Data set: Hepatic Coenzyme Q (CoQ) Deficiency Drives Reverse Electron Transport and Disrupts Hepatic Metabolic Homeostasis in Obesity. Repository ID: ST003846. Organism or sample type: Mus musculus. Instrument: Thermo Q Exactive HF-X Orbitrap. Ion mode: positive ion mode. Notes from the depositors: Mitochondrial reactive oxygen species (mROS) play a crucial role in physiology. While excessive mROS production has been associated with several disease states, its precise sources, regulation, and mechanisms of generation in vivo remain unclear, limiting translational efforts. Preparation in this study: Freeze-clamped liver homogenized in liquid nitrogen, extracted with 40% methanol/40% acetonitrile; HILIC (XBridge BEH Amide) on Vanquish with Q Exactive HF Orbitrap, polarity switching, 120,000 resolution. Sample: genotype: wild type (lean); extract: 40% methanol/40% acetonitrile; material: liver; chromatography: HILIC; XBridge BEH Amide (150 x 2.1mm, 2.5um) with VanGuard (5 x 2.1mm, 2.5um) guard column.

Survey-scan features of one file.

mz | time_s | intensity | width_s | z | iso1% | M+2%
343.004 | 259 | 2.8e4 | 25 | - | - | -
128.071 | 259 | 2.6e4 | 11 | - | - | -
213.160 | 259 | 2.5e4 | 19 | - | - | -
130.967 | 259 | 2.4e4 | 12 | - | - | -
144.951 | 259 | 2.4e4 | 8 | - | - | -
232.043 | 259 | 2.2e4 | 9 | - | - | -
171.138 | 259 | 2.2e4 | 189 | - | - | -
293.103 | 259 | 2.2e4 | 9 | - | - | -
196.181 | 259 | 2.2e4 | 14 | - | - | -
257.100 | 259 | 2.1e4 | 13 | - | - | -
337.142 | 259 | 1.9e4 | 13 | - | - | -
206.118 | 259 | 1.9e4 | 19 | - | - | -
324.147 | 259 | 1.8e4 | 9 | - | - | -
346.232 | 259 | 1.7e4 | 22 | - | - | -
165.102 | 259 | 1.7e4 | 7 | - | - | -
212.149 | 260 | 1.8e5 | 24 | 1 | 9 | -
240.056 | 260 | 9.1e4 | 54 | - | - | -
104.071 | 260 | 8.2e4 | 10 | - | - | -
222.113 | 260 | 7.3e4 | 13 | - | - | -
225.207 | 260 | 5.4e4 | 102 | - | - | -
278.065 | 260 | 5.3e4 | 6 | - | - | -
123.092 | 260 | 4.1e4 | 16 | - | - | -
188.092 | 260 | 3.0e4 | 6 | - | - | -
172.097 | 260 | 2.9e4 | 9 | - | - | -
136.062 | 260 | 2.8e4 | 9 | - | - | -
197.165 | 260 | 2.7e4 | 16 | - | - | -
705.583 | 260 | 2.5e4 | 11 | - | - | -
163.123 | 260 | 2.4e4 | 20 | - | - | -
287.092 | 260 | 2.2e4 | 7 | - | - | -
302.206 | 260 | 1.9e4 | 103 | - | - | -
157.134 | 260 | 1.8e4 | 37 | - | - | -
263.056 | 260 | 1.8e4 | 10 | - | - | -
167.049 | 262 | 2.1e5 | 9 | - | - | -
359.124 | 262 | 1.4e5 | 8 | - | - | -
123.056 | 262 | 1.1e5 | 8 | - | - | -
240.109 | 262 | 1.0e5 | 8 | - | - | -
209.979 | 262 | 1.0e5 | 4 | - | - | -
265.116 | 262 | 9.7e4 | 11 | - | - | -
189.031 | 262 | 8.5e4 | 6 | - | - | -
194.118 | 262 | 7.8e4 | 188 | - | - | -
95.061 | 262 | 6.4e4 | 6 | - | - | -
288.087 | 262 | 5.9e4 | 10 | - | - | -
386.124 | 262 | 5.6e4 | 9 | - | - | -
430.162 | 262 | 5.2e4 | 8 | - | - | -
111.056 | 262 | 4.6e4 | 6 | - | - | -
191.154 | 262 | 4.3e4 | 108 | - | - | -
281.049 | 262 | 3.8e4 | 7 | - | - | -
97.077 | 262 | 3.5e4 | 36 | - | - | -
289.071 | 262 | 2.7e4 | 10 | - | - | -
239.106 | 262 | 2.7e4 | 8 | - | - | -
345.002 | 262 | 2.6e4 | 20 | - | - | -
261.077 | 262 | 2.1e4 | 6 | - | - | -
315.087 | 262 | 2.1e4 | 7 | - | - | -
457.161 | 262 | 2.1e4 | 6 | - | - | -
371.163 | 262 | 2.0e4 | 9 | - | - | -
195.172 | 262 | 1.8e4 | 24 | - | - | -
251.185 | 262 | 1.7e4 | 100 | - | - | -
276.940 | 263 | 1.4e5 | 51 | - | - | -
178.123 | 263 | 1.3e5 | 141 | 1 | 12 | -
244.014 | 263 | 6.7e4 | 7 | - | - | -
227.043 | 263 | 5.8e4 | 5 | - | - | -
158.154 | 263 | 4.9e4 | 38 | - | - | -
227.035 | 263 | 3.8e4 | 23 | - | - | -
246.013 | 263 | 2.9e4 | 5 | - | - | -
260.009 | 263 | 2.8e4 | 7 | - | - | -
143.118 | 263 | 2.7e4 | 12 | - | - | -
110.072 | 263 | 2.3e4 | 7 | - | - | -
184.145 | 263 | 2.2e4 | 9 | - | - | -
113.060 | 263 | 1.6e4 | 129 | - | - | -
130.123 | 264 | 6.8e4 | 7 | - | - | -
157.080 | 264 | 6.5e4 | 5 | - | - | -
692.027 | 264 | 3.3e4 | 5 | - | - | -
122.097 | 264 | 2.8e4 | 25 | - | - | -
196.145 | 264 | 2.1e4 | 21 | - | - | -
295.098 | 264 | 1.8e4 | 21 | - | - | -
254.081 | 264 | 1.7e4 | 5 | - | - | -
134.097 | 264 | 1.7e4 | 72 | - | - | -
670.045 | 266 | 7.8e4 | 10 | - | - | -
301.036 | 266 | 3.7e4 | 9 | - | - | -
126.100 | 266 | 3.5e4 | 7 | - | - | -
392.288 | 266 | 2.8e4 | 85 | - | - | -
126.039 | 266 | 2.0e4 | 7 | - | - | -
149.003 | 266 | 1.9e4 | 5 | - | - | -
797.055 | 266 | 1.8e4 | 5 | - | - | -
773.078 | 267 | 1.7e5 | 10 | 1 | 14 | 27
376.051 | 267 | 1.5e5 | 10 | - | - | -
282.120 | 267 | 1.2e5 | 8 | - | - | -
648.063 | 267 | 9.1e4 | 10 | - | - | -
626.081 | 267 | 9.1e4 | 9 | 1 | 18 | -
149.007 | 267 | 5.2e4 | 11 | - | - | -
110.008 | 267 | 4.6e4 | 10 | - | - | -
503.062 | 267 | 4.6e4 | 5 | - | - | -
585.555 | 267 | 3.3e4 | 8 | - | - | -
751.095 | 267 | 3.0e4 | 5 | - | - | -
109.015 | 267 | 2.6e4 | 10 | - | - | -
252.036 | 267 | 2.0e4 | 5 | - | - | -
501.066 | 268 | 1.9e5 | 9 | - | - | -
795.060 | 268 | 5.4e4 | 12 | - | - | -
422.011 | 268 | 2.4e4 | 47 | - | - | -
399.199 | 269 | 1.4e5 | 6 | - | - | -
